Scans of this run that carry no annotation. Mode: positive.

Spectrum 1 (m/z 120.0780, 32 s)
HIGH: [103.0527, 120.0813]
LOW: [106.0677, 108.0533, 115.0035]

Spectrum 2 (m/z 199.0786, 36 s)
HIGH: [95.0498, 139.0753, 145.0452, 156.0983, 163.0616, 181.0827]
MID: [83.0518, 85.0262, 91.0653, 100.9920, 107.0861, 109.0629, 111.0780, 113.0950, 119.0196, 122.0716, 123.0429, 123.0757, 127.0375, 133.0626, 136.9330, 139.0398, 139.1141, 153.0538, 162.0558, 164.0644, 171.0303, 172.1014, 175.0248, 181.0438, 182.0861, 187.0281]

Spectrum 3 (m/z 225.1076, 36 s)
HIGH: [225.1101]
LOW: [87.0475, 125.0533, 131.0514, 134.9740, 137.0186, 139.1176, 149.0509, 155.0791, 163.1213, 164.0765, 171.0977, 176.0754, 178.0294, 178.0759, 179.0625, 179.1214, 180.1071, 181.0514, 191.0287, 197.0478, 203.0396, 206.0885, 209.1288, 212.0738, 219.0596, 221.0264, 223.0806]

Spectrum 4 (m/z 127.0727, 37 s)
HIGH: [99.0796, 127.0746]
MID: [81.0693, 109.0638]
LOW: [79.0570, 81.0315, 84.9621, 85.0272, 85.0668, 95.0504, 97.0666, 99.0035, 102.9714, 108.0415, 113.0161]

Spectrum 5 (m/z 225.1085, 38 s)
HIGH: [225.1076]
MID: [167.0711]
LOW: [87.0387, 112.0873, 121.0663, 135.0448, 137.0593, 139.0733, 140.0451, 147.0434, 147.0661, 150.0836, 150.0981, 152.0495, 167.1082, 181.0173, 190.9623, 191.0363, 191.1064, 206.0621, 206.0935, 209.0408, 209.0754]

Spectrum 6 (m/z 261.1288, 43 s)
HIGH: [261.1282]
MID: [113.0595, 127.0727, 171.0049, 244.0975]
LOW: [105.0141, 119.0812, 123.0866, 137.0856, 139.0232, 145.0850, 148.0528, 153.0179, 167.0658, 174.0633, 179.1179, 179.9795, 181.0011, 189.0642, 225.0795, 231.0749, 243.1190, 251.1482, 254.9510]

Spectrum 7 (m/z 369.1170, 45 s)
HIGH: [183.0939, 369.1170]
MID: [209.0770, 211.0909, 295.1011]
LOW: [95.0557, 135.1105, 157.0698, 177.0547, 183.0619, 184.0997, 185.0410, 197.0772, 201.1068, 205.0373, 205.1446, 208.1338, 211.0452, 214.1286, 223.0400, 231.9365, 241.0408, 257.0815, 275.1049, 283.0477, 292.1254, 301.1252, 319.0435, 337.0589, 348.0588, 350.1421, 351.0655, 351.2208, 354.1339, 367.1886]

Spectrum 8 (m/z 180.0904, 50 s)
HIGH: [171.0859, 180.0916]
MID: [118.0483]
LOW: [83.0500, 83.0854, 107.0495, 107.0848, 109.0636, 119.0840, 123.0398, 125.1017, 127.0511, 129.0239, 133.0662, 133.1009, 134.1036, 140.9460, 144.0615, 144.1084, 145.0182, 145.0500, 155.0277, 160.0523, 161.0267, 162.0628, 162.0940, 164.0406, 169.0379, 172.0903, 173.0486, 174.0562, 176.0142, 177.0919]

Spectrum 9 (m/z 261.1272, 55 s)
HIGH: [101.0605, 171.0797, 180.0876, 189.0900, 214.0511, 222.0743]
MID: [143.1048, 149.0864, 154.9370, 166.9661, 167.1355, 174.0605, 181.0863, 183.9954, 191.0587, 201.9880, 203.0166, 209.1154, 212.0303, 213.0107, 215.0545, 225.1328, 226.0698, 226.1158, 227.0351, 242.0745, 253.0190]

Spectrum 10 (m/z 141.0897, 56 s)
HIGH: [97.0638, 141.0897]
MID: [125.0938, 127.0486]
LOW: [81.0686, 85.0288, 85.0516, 97.9909, 113.0960, 114.1085, 117.0307, 118.0441, 123.0788, 126.0251, 131.9756, 133.1074]

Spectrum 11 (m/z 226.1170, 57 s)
HIGH: [83.0404, 85.0695, 111.0484, 150.0554, 167.1117, 169.0868, 195.0582, 207.1071, 217.0682]
MID: [99.0829, 119.0795, 143.0944, 148.0767, 191.0319, 207.0639, 209.1577, 222.1475]

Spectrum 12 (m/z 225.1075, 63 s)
HIGH: [225.1102]
LOW: [99.0319, 99.0456, 119.0832, 123.0804, 137.0530, 169.0304, 181.0049, 194.0754, 201.0620, 206.0782, 207.1007, 209.1556, 219.0560]

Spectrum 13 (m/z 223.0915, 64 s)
HIGH: [81.0691, 117.0930, 125.0508, 129.0469, 147.0807, 169.1152, 180.0316, 187.1208, 189.0740, 193.0618, 203.0479, 204.0838, 205.0568, 205.1072, 205.1288, 207.0626, 207.1237, 209.1563]

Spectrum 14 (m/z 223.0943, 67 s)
HIGH: [223.0950]
LOW: [121.0640, 126.0279, 126.0823, 127.0401, 136.1139, 136.9294, 139.9552, 141.0914, 144.0560, 147.0705, 151.0778, 158.0622, 159.0301, 163.0753, 165.0505, 165.0903, 166.0941, 169.0209, 169.0837, 170.0666, 177.0632, 178.0727, 182.9119, 186.1202, 188.1017, 193.0535, 195.1356, 195.9485, 197.0515, 205.1057, 207.1385]

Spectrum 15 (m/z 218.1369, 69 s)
HIGH: [183.1019]
MID: [99.0443, 155.1003]
LOW: [95.0846, 98.0596, 123.0774, 125.0943, 141.0880, 144.0737, 146.9925, 153.0570, 154.0552, 154.0948, 157.0426, 163.0768, 165.0894, 166.1001, 182.0987, 184.1052, 185.1163, 194.0438, 199.0988, 201.0936, 201.1125]

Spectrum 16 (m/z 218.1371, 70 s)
HIGH: [183.1024]
MID: [99.0455, 201.1138]
LOW: [85.0661, 97.0967, 107.0761, 119.0827, 127.0717, 137.0826, 139.0749, 139.1145, 141.0915, 155.0904, 155.1078, 165.0911, 167.1057, 182.0904, 183.0479, 184.1055, 185.1202, 191.0218, 198.0567, 200.1336]

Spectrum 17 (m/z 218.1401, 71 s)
HIGH: [183.1014]
MID: [165.0905, 184.1039]
LOW: [99.0433, 119.0890, 123.0791, 125.0576, 132.0762, 135.0786, 137.0941, 141.0894, 142.0966, 154.0971, 156.1099, 157.0453, 161.0098, 163.0769, 166.0994, 167.1066, 177.1288, 182.0916, 186.8289, 191.0803, 195.0223, 199.0852, 200.1633, 201.1093, 201.1496, 202.1135, 213.0428, 218.1403]

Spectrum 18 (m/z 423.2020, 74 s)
HIGH: [123.0429, 139.0383, 223.0924, 225.1069, 291.0868]
MID: [165.0527, 207.0618]
LOW: [84.0446, 140.0370, 151.0240, 153.0538, 179.0355, 183.1018, 186.0977, 190.0299, 207.1004, 221.0774, 224.0941, 225.0473, 226.1122, 237.0283, 243.0544, 253.0550, 258.8110, 261.9842, 263.0677, 263.1229, 292.0876, 324.1508, 334.1295, 360.9132, 392.1220, 402.6623, 406.1426, 407.1744, 421.1156]

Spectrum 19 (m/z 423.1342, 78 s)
HIGH: [223.0934, 225.1084, 291.0847]
MID: [139.0394, 147.0416, 165.0539, 224.0945]
LOW: [123.0475, 155.0737, 161.0564, 163.0435, 167.0641, 196.1246, 202.1459, 205.0876, 207.0631, 221.0764, 226.1086, 239.1587, 249.0729, 255.0934, 261.0772, 265.0736, 266.9402, 273.0735, 292.0903, 293.0844, 309.2117, 315.1044, 361.2359, 390.1869]

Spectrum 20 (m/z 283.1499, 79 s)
HIGH: [283.1492]
MID: [85.0629, 265.0629]
LOW: [89.0589, 100.0753, 103.0385, 115.0346, 121.0699, 125.0208, 129.0517, 139.0350, 149.0203, 153.0947, 163.0818, 181.0560, 182.0772, 199.0653, 205.1224, 208.1072, 221.1105, 225.1121, 233.0601, 242.0626, 251.1202, 260.9969, 267.0898, 275.1047]

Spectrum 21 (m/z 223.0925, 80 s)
HIGH: [223.0939]
LOW: [80.9947, 95.0507, 104.0133, 108.9843, 119.0892, 122.0696, 134.0674, 136.9327, 149.1356, 151.0765, 153.0551, 155.1138, 163.0686, 172.9403, 186.0929, 187.0407, 187.0915, 192.0373, 199.0585, 205.0818, 205.1148, 206.0859, 206.1118, 215.0454]

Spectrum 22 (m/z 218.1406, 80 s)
HIGH: [183.1004]
MID: [99.0447, 165.0887]
LOW: [95.0854, 119.0855, 123.0779, 125.0537, 127.0768, 128.0759, 137.0959, 141.0908, 145.0839, 147.0825, 155.1014, 170.1186, 171.1188, 201.1088]

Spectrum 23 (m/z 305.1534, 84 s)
HIGH: [86.0751, 87.0438, 99.0760, 110.1060, 113.0570, 114.0615, 137.0592, 138.0630, 145.0514, 149.0248, 151.0818, 168.0726, 215.0820, 217.9538, 223.0255, 242.1153, 257.0661, 260.0697, 261.0757, 266.0866, 280.8600, 285.1074, 285.1895, 287.1109, 294.1583]
MID: [122.0331, 124.9621, 150.0469, 167.0695, 210.0643, 211.0776, 229.1049, 243.0996, 253.1603, 271.0680, 286.1209]

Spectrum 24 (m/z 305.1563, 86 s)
HIGH: [137.0587, 305.1591]
MID: [103.0423, 138.0615, 224.0764]
LOW: [89.0570, 99.0431, 121.1015, 125.0264, 138.0441, 141.0644, 153.0485, 153.0692, 155.0376, 178.0983, 181.0831, 189.0445, 189.1115, 205.0396, 210.0775, 213.0901, 222.0443, 225.0501, 232.1304, 233.1102, 236.9552, 237.1469, 238.0784, 259.0271, 271.1347, 272.0341, 275.0785, 276.1799, 277.1366, 289.2094, 303.0803]

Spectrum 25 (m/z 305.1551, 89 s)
HIGH: [137.0577, 305.1581]
MID: [152.0677, 208.1297]
LOW: [81.0640, 94.0527, 107.0704, 111.1148, 115.0038, 119.0393, 122.0367, 130.0849, 135.0505, 138.0596, 141.0579, 143.1076, 147.1153, 163.0805, 164.0468, 167.0382, 169.0691, 180.0696, 182.0490, 187.0726, 188.1280, 201.0397, 201.0783, 203.0956, 220.0835, 228.0930, 251.1183, 256.0757, 257.1971, 271.0964, 286.0982, 296.9639]

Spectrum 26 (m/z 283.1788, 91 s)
HIGH: [95.0532, 133.0858, 137.0695, 159.0800, 161.0777, 169.0455, 170.0805, 171.1028, 182.0682, 185.0782, 189.0934, 201.0434, 205.0442, 223.1293, 224.1056, 230.0178, 236.0613, 238.1202, 253.0665, 254.0937, 257.0763, 265.1434, 267.1944, 270.1064, 273.0009]

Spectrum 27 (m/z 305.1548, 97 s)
HIGH: [137.0590, 305.1562]
MID: [138.0686, 181.0697, 211.0922]
LOW: [79.0508, 117.0562, 125.0205, 139.1186, 150.0656, 151.0382, 151.0561, 152.9679, 158.0565, 163.0845, 165.0696, 167.0723, 169.0550, 188.1054, 189.0617, 197.0574, 206.0519, 217.0756, 226.9880, 232.0172, 232.0691, 241.0934, 242.0823, 244.0620, 251.1659, 253.0877, 254.1163, 256.9665, 259.0979, 273.1040, 277.0765]

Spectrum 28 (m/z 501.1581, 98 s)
HIGH: [501.1616]
MID: [241.0230, 283.1480, 297.1384]
LOW: [137.0451, 147.0412, 169.0587, 181.0886, 186.0838, 195.1023, 199.0692, 205.9967, 213.0914, 241.1480, 249.0238, 253.0760, 255.1159, 272.0104, 280.0417, 282.1748, 285.0849, 287.1346, 292.1115, 293.0815, 297.1742, 299.1399, 299.1674, 316.9633, 325.1069, 331.0697, 344.1502, 364.1269, 375.0916, 411.0621, 483.1257, 499.1459]

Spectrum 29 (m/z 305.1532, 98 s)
HIGH: [137.0596, 305.1563]
LOW: [89.0590, 113.0591, 122.0364, 123.0697, 134.0571, 137.0223, 138.0593, 139.0651, 141.0607, 149.0602, 152.0660, 167.0214, 183.0635, 185.0865, 191.0931, 205.0388, 205.1206, 211.0516, 212.0780, 215.0767, 221.0927, 225.0816, 229.0978, 236.0785, 251.1321, 253.1366, 259.0952, 270.1494, 290.0627, 303.0639, 303.1457]

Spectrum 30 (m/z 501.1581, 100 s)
HIGH: [501.1598]
MID: [137.0593, 299.1458]
LOW: [136.8417, 147.0450, 165.0540, 181.0475, 181.0824, 183.0617, 185.0855, 197.0844, 217.0335, 224.0109, 241.0396, 255.1164, 260.0830, 263.0626, 266.1112, 285.1692, 287.1361, 297.1268, 298.1451, 300.1403, 303.1226, 312.0162, 315.0498, 327.0376, 339.0431, 343.1142, 363.1032, 383.0941, 387.0703, 403.1327, 428.1310, 498.2421, 499.1696]

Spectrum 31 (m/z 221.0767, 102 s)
HIGH: [221.0799]
MID: [111.0772, 145.0240, 157.0598]
LOW: [99.0450, 149.0991, 153.0161, 163.0367, 165.1006, 167.1092, 168.0735, 174.0521, 181.0827, 186.1234, 203.1088, 206.0532, 210.1021]

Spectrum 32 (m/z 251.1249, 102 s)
HIGH: [251.1264]
LOW: [95.0524, 98.0705, 117.0896, 131.0840, 133.1028, 136.0727, 146.9884, 147.0743, 155.1060, 160.0820, 169.1022, 184.0718, 193.0863, 195.1179, 214.1414, 215.1319, 224.9964, 227.0264, 232.0570, 232.1435, 235.0618, 236.1117]

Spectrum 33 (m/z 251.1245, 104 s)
HIGH: [251.1231]
LOW: [119.0893, 125.0922, 128.0235, 132.9572, 141.1139, 143.1083, 144.1036, 151.0351, 156.1759, 169.0904, 171.1074, 179.1305, 195.0639, 195.1218, 197.1120, 201.0400, 203.0591, 204.0580, 207.1075, 215.0952, 215.1301, 220.0908, 221.0829, 232.0910, 233.1161, 235.1287]

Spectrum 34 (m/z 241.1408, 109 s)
HIGH: [241.1443]
MID: [95.0532, 98.9786, 109.0687, 147.0776, 165.0921, 173.0644, 189.0947, 199.9790, 223.1129]
LOW: [97.0987, 99.0398, 107.0718, 110.9733, 112.0740, 121.0630, 135.0806, 145.1044, 157.0571, 165.1236, 181.0835, 182.0477, 183.0724, 185.0041, 199.0533, 203.0225, 214.0540, 215.0705, 221.0926, 223.1535, 224.0924, 224.1394, 225.0799, 225.1077, 232.0842, 237.0920]

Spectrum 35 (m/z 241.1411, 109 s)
HIGH: [241.1420]
LOW: [123.0421, 125.0944, 129.0670, 135.0799, 141.9593, 149.0901, 150.0601, 163.0677, 165.0869, 170.0914, 176.1047, 177.1033, 177.1339, 180.0262, 189.0794, 195.1356, 205.0891, 211.0533, 218.0710, 223.1486, 225.0766, 225.1310, 231.0605]

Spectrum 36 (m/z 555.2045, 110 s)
HIGH: [209.0782]
MID: [210.0791, 297.1326]
LOW: [123.0797, 124.9935, 185.0821, 193.0452, 206.9235, 207.0636, 211.0916, 214.1111, 239.0850, 246.1892, 251.1288, 283.1516, 285.1668, 299.1147, 301.1663, 302.1316, 309.1412, 314.1585, 315.0762, 321.1249, 325.1545, 326.1731, 337.2507, 339.1402, 340.1154, 361.0684, 362.6624, 366.0923, 369.1251, 373.1696, 397.1695, 423.1396, 497.2713]

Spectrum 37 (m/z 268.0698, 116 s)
HIGH: [98.0665, 111.0789, 146.1001, 149.1102, 151.0772, 153.0289, 155.0700, 158.9828, 160.0550, 161.0235, 161.1300, 162.9683, 167.0428, 171.1137, 180.0678, 184.0715, 187.0995, 193.0476, 197.1056, 199.0267, 205.1177, 208.1014, 209.0777, 216.9720, 223.0610, 229.0356, 235.0081, 235.0700, 235.1098, 237.0491, 249.1086, 250.0675, 251.0778, 251.1733, 252.0941]

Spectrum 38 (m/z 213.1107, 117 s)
HIGH: [163.0749, 167.0705, 195.1014, 213.1086]
MID: [99.0420]
LOW: [93.0709, 103.0560, 105.0712, 107.0486, 110.0685, 120.0563, 123.0791, 125.0609, 133.0866, 136.0838, 139.0424, 151.1146, 152.0688, 152.1122, 153.0494, 153.0897, 154.0936, 155.1037, 157.0690, 163.1380, 163.1800, 165.0904, 166.0961, 167.1045, 168.0686, 169.1203, 191.0339, 195.1475, 196.0966, 203.0974, 211.1296]

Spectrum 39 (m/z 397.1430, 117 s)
HIGH: [397.1454]
MID: [167.0683, 209.0764]
LOW: [84.0830, 113.0969, 121.0683, 132.9982, 139.0379, 145.0520, 147.0745, 151.0676, 161.0484, 169.0424, 180.0738, 184.0611, 185.0804, 192.0632, 201.0492, 210.0793, 211.0618, 211.0958, 217.1262, 233.0791, 234.0882, 235.1552, 239.0922, 264.0869, 293.1684, 333.1523, 343.1242, 346.1379, 353.1620, 359.0886, 361.1436, 395.1336, 395.1821]

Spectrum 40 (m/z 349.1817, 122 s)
HIGH: [185.0797, 349.1825]
LOW: [105.0741, 121.0615, 125.0618, 138.0523, 139.0424, 153.0521, 154.0381, 154.0593, 155.0827, 167.0616, 169.0801, 170.0596, 179.0836, 180.0516, 186.0818, 188.0575, 197.0956, 205.0820, 209.0968, 211.0724, 212.0762, 219.0186, 223.0914, 225.0864, 233.0908, 249.0899, 251.1078, 255.0848, 275.1025, 293.1151, 311.1005, 311.1290, 312.1206, 347.2298]
